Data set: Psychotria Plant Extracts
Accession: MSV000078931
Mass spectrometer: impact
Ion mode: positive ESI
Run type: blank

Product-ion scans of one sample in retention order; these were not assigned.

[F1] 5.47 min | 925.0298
peak_mz,int
923.0144,35
922.0107,100
921.7892,3
790.9899,6
789.9852,12
678.9788,3
677.9780,12
566.9664,2
565.9626,8
563.9744,3
543.9534,3
453.9448,6
433.9443,3
321.9275,3
250.9106,3
247.9295,3
191.8756,2

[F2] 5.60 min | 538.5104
peak_mz,int
481.8853,74
454.9299,80
453.8454,86
403.2871,100
401.0520,73
399.1053,76
395.4703,80
327.1160,84
321.9244,69
317.1145,87
295.0659,77
271.9476,76
259.9810,67
177.9904,93
168.9797,93
168.0742,83
109.1113,69
95.0087,80

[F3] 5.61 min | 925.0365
peak_mz,int
923.0114,45
922.0114,100
921.8135,3
921.7985,3
807.9918,3
791.0010,8
789.9976,15
678.9598,4
677.9791,11
567.9742,3
565.9600,7
454.9425,3
434.9329,3
342.9197,3
321.9309,4
319.9278,3
250.9087,4
175.9956,4

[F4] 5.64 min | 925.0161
peak_mz,int
923.0095,28
922.1830,3
922.0070,100
790.9949,5
789.9876,18
677.9794,14
566.9368,3
565.9567,8
545.9584,4
543.9815,2
453.9518,5
452.9375,3
451.9408,3
433.9397,4
419.9511,2
342.9171,3
321.9301,4
229.9292,3

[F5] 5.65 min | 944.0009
peak_mz,int
943.9943,100
941.8732,31
929.2596,35
806.7650,40
789.9954,36
785.9114,36
758.6940,49
752.8231,35
748.1505,31
657.8380,46
603.8519,45
581.4149,36
550.7980,41
548.1155,37
498.5065,36
484.8479,34
474.7469,33
255.1674,37

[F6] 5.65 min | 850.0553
peak_mz,int
810.0281,26
809.0023,44
807.9951,100
790.9747,35
601.1650,28
552.6727,27
538.9744,27
500.4325,26
453.1167,26
436.1332,23
385.1385,24
370.9831,24
360.9431,34
348.9631,27
326.9182,25
322.8179,28
305.1369,24
182.9690,28

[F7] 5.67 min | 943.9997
peak_mz,int
943.9960,79
929.7274,99
918.4497,56
816.2395,61
807.8060,56
770.9026,43
721.9488,50
637.8083,56
615.8992,50
521.7913,70
520.7870,64
445.8130,46
442.4700,100
440.9432,66
415.8746,69
344.8596,51
288.9140,43
136.0093,57

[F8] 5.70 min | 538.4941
peak_mz,int
475.9363,59
453.9606,77
451.4790,62
445.0402,51
424.5075,67
413.9369,59
409.4664,51
395.9788,69
395.4879,57
387.0238,61
337.7779,66
330.1942,75
329.9700,72
310.9498,51
276.9664,85
212.9152,51
183.9477,77
166.0238,100

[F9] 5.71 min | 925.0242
peak_mz,int
923.1807,2
923.0073,35
922.0095,100
791.0043,3
790.9845,3
789.9870,16
678.9836,3
677.9774,14
566.9551,4
565.9646,10
545.9507,2
454.9356,3
453.9455,4
433.9430,2
339.9370,3
321.9264,6
268.9205,3
238.9601,2

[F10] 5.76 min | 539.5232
peak_mz,int
518.6132,43
451.9311,48
451.4827,38
431.9452,41
400.9205,48
395.4874,100
391.6928,48
360.9203,39
353.9928,50
344.2276,46
341.7911,45
320.9135,40
320.7079,46
273.0516,36
243.9840,38
229.9110,37
164.9819,41
95.0088,43

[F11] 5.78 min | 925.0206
peak_mz,int
923.0143,39
922.0082,100
792.0135,4
790.9894,5
789.9932,15
678.9845,3
677.9728,15
655.9825,3
565.9648,7
545.9609,5
454.9467,4
453.9420,3
451.9504,3
433.9354,4
339.9412,4
321.9257,4
250.9097,3
229.9226,3

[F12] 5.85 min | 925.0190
peak_mz,int
923.0115,33
922.0078,100
921.8673,2
790.9990,5
789.9921,17
678.0512,4
677.9818,10
657.9555,3
566.9602,2
565.9587,6
454.9480,2
453.9479,3
433.9406,3
341.9379,3
339.9465,2
321.9253,4
250.9080,2
247.9315,4
